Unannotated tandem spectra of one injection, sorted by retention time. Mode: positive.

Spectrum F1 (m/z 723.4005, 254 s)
723.4036 100
706.4794 2
688.5300 1
663.5686 1
526.5099 1
526.4765 2
526.4150 30
526.3365 3
526.2875 1
509.4081 3
508.4038 1
491.4425 1
369.2710 1
327.1816 6
219.1766 3
177.0915 11
133.0682 1
59.0630 11

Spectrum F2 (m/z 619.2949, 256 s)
619.2947 55
589.2864 7
430.3901 100
430.2431 3
297.2800 12
174.1483 8

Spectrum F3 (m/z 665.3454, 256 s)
665.3510 26
619.5012 2
619.4667 2
619.4285 4
619.2947 100
589.2856 14
563.2356 4
430.3914 53
429.1883 2
411.1826 5
361.1574 2
297.2800 3
279.1253 3
237.1644 11
235.1472 3
133.0648 10
119.0861 8

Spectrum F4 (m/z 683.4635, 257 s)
683.4608 84
666.3564 17
665.5540 4
665.4848 30
665.3491 69
665.2153 2
642.2963 8
619.4723 3
619.4354 7
619.2952 100
589.2817 13
563.2308 7
545.2586 6
533.2222 2
532.2675 4
531.2706 4
442.2060 2
441.1889 7
430.3918 45
429.1921 6
411.1837 12
307.1178 4
301.1431 2
297.2817 4
293.2044 3
279.1245 7
237.1649 25
235.1517 5
133.0653 9
119.0860 5
88.1118 3
59.0631 7

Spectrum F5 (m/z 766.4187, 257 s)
766.4241 100
683.5835 3
683.5502 3
683.4599 48
683.3035 1
666.3512 7
665.5571 2
665.5193 1
665.4840 5
665.4437 2
665.3991 2
665.3499 14
651.5447 1
651.5208 2
642.3140 1
642.2819 5
619.4729 1
619.4238 1
619.2956 20
589.2815 5
563.2379 1
546.2596 2
533.2301 1
532.2838 2
531.2805 2
441.1914 1
430.3944 8
429.1926 1
411.1756 2
307.1149 1
279.1260 2
237.1647 3

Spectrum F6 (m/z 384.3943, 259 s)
384.3975 2
367.3575 13
367.2703 14
350.3418 100
350.2189 3
326.3425 63
324.3320 8
309.2254 6
302.1430 6
284.2913 3
175.1325 5
59.0603 4
59.0512 3

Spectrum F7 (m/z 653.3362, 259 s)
653.3409 75
647.5112 100
647.4275 6
647.3766 4
647.3048 5
630.4271 3
447.1697 12
413.2925 2
391.1022 3
384.3358 22
384.2947 3
369.1798 2
367.3589 12
367.2684 14
350.3410 36
350.1716 2
326.3410 22
302.1446 6
245.0895 2
184.0710 50
59.0633 2

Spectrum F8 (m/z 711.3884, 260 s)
711.3896 78
664.4909 49
664.4047 6
653.5854 6
653.5179 8
653.4770 4
653.4045 9
653.3391 100
653.2485 3
647.5703 3
647.5140 68
647.4297 7
647.4020 3
647.3027 4
597.3069 3
597.2552 3
563.4088 3
549.4910 2
447.1729 8
433.3658 4
413.2706 4
391.1003 3
384.3608 5
384.3339 11
367.3657 4
367.3487 9
367.2686 7
353.1891 2
350.3531 20
339.1819 2
326.3402 13
283.1024 2
241.0571 2
184.0761 6
59.0628 15

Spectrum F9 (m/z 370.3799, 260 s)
353.3513 10
353.3367 29
279.2331 12
253.2874 5
163.1488 2
123.1124 3
121.0977 9
88.1140 3
87.0447 4
59.0622 100
57.0761 2
55.0535 3

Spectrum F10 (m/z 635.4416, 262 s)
635.4421 100
618.4378 3
594.4637 95
594.4185 43
594.3696 6
594.2682 4
577.3889 54
457.2882 6
443.3097 3
416.3448 2
416.3209 8
416.2947 11
405.3664 5
405.3480 7
405.3134 6
405.2933 7
405.2481 2
405.2316 3
399.3446 6
399.3301 3
385.3287 3
370.3813 2
370.3638 4
370.2928 3
370.2183 4
343.2271 6
335.3339 3
316.2092 3
316.1963 4
312.3160 2
307.2260 5
287.1635 6
261.1505 2
261.1204 3
203.0330 2
59.0626 9

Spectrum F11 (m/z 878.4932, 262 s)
878.5032 89
693.4861 100
635.5098 2
635.4453 29
594.4653 14
594.4157 4
577.3924 8

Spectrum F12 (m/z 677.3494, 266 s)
677.3480 100
444.4048 95
444.3106 5
427.3758 9
427.3314 3
427.3089 2
409.3583 3
377.3526 2
363.3277 3
340.3507 3
339.3437 11
338.3395 9
311.2957 17
203.1256 3
174.1518 7
59.0623 16

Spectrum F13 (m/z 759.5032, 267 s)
759.5089 69
742.4749 9
701.4257 3
699.2785 2
677.6872 5
677.5009 60
677.3480 100
579.5242 4
444.4050 38
444.3232 2
427.3861 4
340.3495 6
339.3458 9
338.3392 5
322.3234 2
311.3002 6
219.1736 71
184.0731 2
177.1269 13

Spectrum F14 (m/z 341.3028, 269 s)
338.3416 100
321.3178 13
303.3026 8

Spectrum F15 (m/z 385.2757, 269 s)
385.2743 24
360.3226 56
343.1483 2
341.3152 4
340.3475 4
338.3413 100
321.3093 10
303.3081 5
267.2570 2
163.0776 4
59.0647 2

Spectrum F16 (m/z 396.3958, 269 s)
396.3981 9
394.3083 2
385.3467 6
385.2729 39
385.2328 5
360.3239 56
343.1610 2
341.3071 3
340.3560 2
338.3430 64
321.3083 5
303.2978 5
301.1412 2
159.1142 3
101.0577 2
59.0629 100

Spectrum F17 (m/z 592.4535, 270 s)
592.4493 100
590.5685 3
425.4467 2
425.3600 2
425.3393 3
425.3116 3
425.2785 2
425.2585 3
396.4283 2
396.3936 7
396.3288 1
396.3026 2
396.2588 6
396.1869 1
389.3701 1
385.3434 3
385.2769 19
385.2438 1
385.2047 3
385.1738 1
379.3495 3
376.2930 1
360.3257 26
355.3681 1
341.0921 1
340.3587 1
338.3423 31
337.2671 1
321.3473 1
321.3166 4
303.3112 2
302.1729 1
240.1639 1
239.1493 2
163.0732 2
59.0639 1

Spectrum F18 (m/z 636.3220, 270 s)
619.3002 5
592.4527 100
592.3761 3
590.5665 3
507.1812 2
425.3188 2
396.3935 3
396.2786 3
385.2730 9
360.3264 17
338.3424 20
321.3125 2

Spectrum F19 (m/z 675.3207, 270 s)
675.3168 100
673.1848 2
636.5161 3
636.4720 3
636.4373 3
619.3250 2
619.2935 5
592.4497 88
592.3417 3
396.3852 3
396.2553 4
385.3498 2
385.2781 11
360.3264 10
338.3418 32
321.3145 6

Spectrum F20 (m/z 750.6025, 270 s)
750.5969 2
675.6782 7
675.3151 100
636.4515 4
619.3033 3
592.4531 47
425.2614 2
413.2678 14
396.4014 3
385.2738 6
360.3215 6
338.3437 24

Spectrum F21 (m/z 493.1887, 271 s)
493.1912 79
473.3342 2
473.2204 47
437.1305 3
417.1613 100
361.1950 2
361.0992 9
305.0347 6
287.0229 3
279.1126 2
241.0624 9
229.0039 4
223.0511 20
165.0312 6
159.0786 5
159.0205 2
147.1171 5
147.0208 5
102.1279 3

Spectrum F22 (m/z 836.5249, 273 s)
836.5340 35
711.5062 5
711.3931 33
679.3656 100
653.3420 7
651.5339 8

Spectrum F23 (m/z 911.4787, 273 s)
911.4850 49
836.6545 3
836.5313 74
819.4990 4
711.3970 35
679.3646 100
653.3394 5
651.5399 20
391.2850 2
385.2778 3
337.2774 3

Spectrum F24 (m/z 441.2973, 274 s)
441.2935 52
429.3922 12
429.3344 2
429.3119 3
429.2799 2
429.2481 38
411.3842 100
411.3448 2
411.2803 2
411.2638 4
393.3720 59
393.3364 4
393.2952 23
369.1201 5
285.2892 4
267.2717 9
168.0379 3
151.0278 6
150.0310 6
149.0237 10
59.0628 3

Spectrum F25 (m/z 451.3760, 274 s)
451.3733 100
441.4650 2
441.3859 2
441.2985 27
441.2129 1
433.4015 1
429.3911 4
429.3139 2
429.2838 1
429.2447 10
412.3434 1
411.3848 28
411.3352 1
411.2323 2
411.1935 1
393.3741 14
393.2986 5
393.2086 1
359.3156 1
315.1698 1
285.2856 1
281.1573 1
280.1678 1
267.2610 1
151.0285 1
150.0224 1
149.0247 1
60.0834 1
60.0664 1
59.0635 6

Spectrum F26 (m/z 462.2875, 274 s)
451.3755 100
441.3525 2
441.3006 17
429.4007 2
429.2448 8
427.2502 46
411.3866 18
393.3749 10
393.3001 4
315.1579 2
229.0047 2

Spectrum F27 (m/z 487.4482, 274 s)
487.4538 2
462.3745 2
451.4335 2
451.3747 100
441.3246 4
441.3015 18
429.2552 6
427.2535 77
411.3845 19
411.3423 2
393.3721 13
393.2927 3
315.0687 3
297.0647 2
295.0886 2
281.0710 4
265.0758 2
247.0093 4
232.9966 4
228.9986 3
214.9835 4
213.0056 3
197.0115 2
59.0623 10

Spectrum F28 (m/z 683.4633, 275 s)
683.4635 100
661.2884 1
643.4399 12
643.2943 58
642.4373 12
638.3392 6
626.4105 28
625.4031 34
623.3190 2
621.3107 35
605.3184 4
565.2564 2
509.1837 2
491.3405 2
59.0632 10

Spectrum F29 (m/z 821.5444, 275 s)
786.5147 4
684.4672 53
683.4657 64
643.4377 3
643.2949 100
642.4337 5
626.4161 9
625.4189 9
621.3162 10
350.1705 3

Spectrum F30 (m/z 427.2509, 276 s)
427.2487 100
371.4200 11
281.0706 24
265.0701 5
229.0081 11
228.9989 15
214.9807 4
213.0079 6
197.0294 2
145.0998 13
88.1113 27
59.0618 3

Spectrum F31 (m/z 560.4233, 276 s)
560.4255 11
477.3708 2
467.2355 3
417.1594 100
361.0935 19
335.1779 24
305.0349 8
279.1144 13
271.2054 10
243.1742 3
241.0631 3
223.0503 9
215.1427 6
213.1657 2
159.0811 2
88.1123 6

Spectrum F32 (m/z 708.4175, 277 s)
708.4159 100
706.1615 2
621.3130 14
565.2526 4
509.1868 13
453.1243 6
433.1573 2
397.0626 1
335.1786 1
297.1281 1
279.1162 3
271.2062 1
241.0632 1
223.0531 3
215.1429 1
88.1128 15

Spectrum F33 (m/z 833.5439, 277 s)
833.5404 5
722.4304 100
708.4155 40
621.3068 29
509.1868 3

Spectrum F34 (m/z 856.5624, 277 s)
833.5905 2
833.5486 10
722.4324 100
708.4122 43
704.3840 2
671.5194 4
671.4963 4
621.3090 28
565.2507 2

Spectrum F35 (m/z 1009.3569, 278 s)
902.4964 100
815.4630 6
717.4871 28
695.5021 26
207.9970 9

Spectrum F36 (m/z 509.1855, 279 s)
509.1862 100
507.5671 2
453.1205 15
419.3140 20
419.2243 1
419.1643 2
417.9760 1
397.0649 4
297.1227 2
293.1742 4
279.1135 6
275.1643 4
241.0635 3
239.0496 1
223.0527 26
205.0373 1
175.0191 1
167.0366 2
159.0784 2
149.0232 24
143.0857 2
141.0691 1
131.0838 1
57.0701 1

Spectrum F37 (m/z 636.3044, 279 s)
624.3203 100
568.2578 16
567.2490 4
565.2490 21
512.1932 20
511.1908 13
510.1942 3
509.1873 19
456.1306 5
455.1341 6
453.1259 4
281.1206 3
279.1156 2
225.0574 2
224.0570 3
223.0521 5

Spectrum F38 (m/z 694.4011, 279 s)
694.4008 100
659.2656 66
641.3557 6
641.3295 2
624.3209 80
623.3149 2
621.3093 3
579.5354 27
568.2578 12
567.2542 4
512.1948 16
511.1904 12
510.1901 3
456.1310 3
455.1340 3
74.0979 15

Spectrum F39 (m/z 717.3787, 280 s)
717.3749 9
694.5561 3
694.5277 2
694.4003 100
659.2665 39
641.3374 5
624.3162 55
621.3013 3
579.5332 39
568.2562 8
567.2549 2
512.1973 10
511.1888 6
456.1357 2
455.1282 2
97.0770 6

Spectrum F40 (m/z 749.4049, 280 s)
749.4047 20
717.3872 12
694.5496 3
694.3951 100
659.2656 37
641.3472 5
624.3179 42
621.2997 4
579.5339 31
568.2606 7
567.2509 3
512.1927 8
511.1956 4
510.1874 2
184.0739 2
129.1376 4
129.1018 38
87.0548 3

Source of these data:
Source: Mus musculus
Sample: time: 1 year old; material: retinal tissue; genotype: Abca1/Abcg1 double knockout, cone specific
Title: Metabolomics Workbench ST000682 - GNPS - Retinal tissue knockout to study efflux of cholesterol (AGCA1/G1 double KO - TY and LysM cre) - part II
